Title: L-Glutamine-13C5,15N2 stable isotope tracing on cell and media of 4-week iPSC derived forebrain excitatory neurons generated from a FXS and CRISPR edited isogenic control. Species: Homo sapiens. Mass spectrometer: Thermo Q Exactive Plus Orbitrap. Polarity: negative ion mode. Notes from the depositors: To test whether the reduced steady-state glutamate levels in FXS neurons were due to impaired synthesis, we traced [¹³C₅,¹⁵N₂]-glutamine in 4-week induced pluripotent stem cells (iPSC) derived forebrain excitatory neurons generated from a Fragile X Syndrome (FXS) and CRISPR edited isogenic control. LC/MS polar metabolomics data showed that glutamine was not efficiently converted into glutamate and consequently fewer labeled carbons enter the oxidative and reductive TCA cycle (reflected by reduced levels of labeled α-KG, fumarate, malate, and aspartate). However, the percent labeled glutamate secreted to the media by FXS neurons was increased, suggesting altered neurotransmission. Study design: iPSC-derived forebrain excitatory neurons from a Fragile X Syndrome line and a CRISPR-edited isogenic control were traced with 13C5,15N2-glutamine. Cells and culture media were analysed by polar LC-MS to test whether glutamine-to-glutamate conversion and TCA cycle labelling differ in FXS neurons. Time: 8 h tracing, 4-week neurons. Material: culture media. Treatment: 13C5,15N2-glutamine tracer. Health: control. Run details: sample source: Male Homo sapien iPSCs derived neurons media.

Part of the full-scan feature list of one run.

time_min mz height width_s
0.16 105.045 3.5e6 45
0.16 122.035 3.0e6 46
0.30 106.040 3.4e7 9
0.35 136.051 3.0e6 39
0.35 107.024 2.2e6 39
0.37 83.024 9.7e6 12
0.61 106.040 3.4e7 7
0.61 107.035 1.2e7 14
0.73 106.040 3.2e7 12
0.73 91.029 4.8e6 9
0.92 91.029 3.0e6 7
1.05 106.040 2.6e7 7
1.05 107.035 1.0e7 17
1.05 91.029 4.1e6 9
1.05 136.051 2.2e6 17
1.05 108.019 1.2e6 17
1.17 106.040 2.3e7 6
1.24 106.040 2.1e7 6
1.24 107.035 8.0e6 6
1.24 121.051 1.7e6 6
1.46 106.040 2.9e7 17
1.46 91.029 4.2e6 35
1.46 121.051 2.1e6 12
1.46 136.051 2.0e6 12
1.65 136.051 1.8e6 14
1.67 106.040 2.0e7 10
1.89 887.566 1.0e6 10
1.89 810.531 9.6e5 10
1.91 265.148 2.4e6 9
1.91 325.185 1.7e6 11
1.91 885.552 1.2e6 10
1.92 311.169 2.4e6 11
1.92 297.153 1.4e6 10
1.94 283.265 3.0e7 9
1.94 766.542 9.3e5 19
1.94 277.145 2.6e6 9
1.96 83.024 6.2e6 7
1.96 165.040 5.0e6 19
1.96 223.028 2.5e6 14
1.96 313.079 1.7e6 15
1.96 91.021 1.1e6 20
1.97 255.233 3.7e7 11
1.97 447.135 8.4e5 9
1.99 136.051 1.6e6 16
1.99 239.060 3.6e6 16
2.01 227.202 2.4e6 12
2.01 792.541 1.5e6 20
2.01 252.074 1.4e6 10
2.01 820.573 1.3e6 27
2.01 241.217 9.2e5 11
2.01 236.096 5.7e6 9
2.01 374.245 3.8e6 10
2.03 293.176 3.3e6 10
2.03 205.159 1.0e6 14
2.03 213.186 8.2e5 11
2.06 106.040 3.0e7 21
2.06 199.170 3.1e6 11
2.06 269.140 1.2e6 10
2.08 249.150 1.5e6 10
2.10 211.134 1.5e6 13
2.10 185.154 8.8e5 13
2.10 237.150 8.4e5 13
2.13 171.138 2.1e6 11
2.13 253.145 2.0e6 10
2.13 236.079 1.3e6 9
2.13 468.130 1.2e6 9
2.13 188.111 1.1e6 10
2.13 209.154 1.0e6 11
2.20 192.048 2.0e7 11
2.20 157.123 5.2e6 14
2.20 333.092 1.1e7 9
2.20 289.102 4.4e6 9
2.22 177.091 1.5e6 17
2.27 143.107 1.9e6 14
2.32 199.116 1.8e6 17
2.32 242.176 1.7e6 8
2.39 129.091 3.0e6 9
2.39 237.124 9.7e5 12
2.41 129.055 3.3e6 10
2.42 398.088 4.3e6 11
2.44 135.044 1.6e7 22
2.44 134.006 4.2e6 24
2.44 115.075 3.6e6 20
2.46 213.964 4.8e6 17
2.46 180.033 1.0e6 24
2.46 196.010 9.2e5 19
2.49 283.119 1.2e6 14
2.51 114.055 2.0e6 210
2.56 107.035 1.2e7 29
2.56 145.051 5.3e6 29
2.56 131.035 3.4e6 27
2.56 136.051 2.5e6 29
2.56 122.035 2.4e6 27
2.56 108.019 1.2e6 27
2.56 172.062 1.2e6 27
2.56 202.073 8.6e5 27
2.58 130.040 2.7e6 27
2.58 121.051 2.4e6 27
2.58 175.062 1.4e6 27
2.58 189.078 1.1e6 27
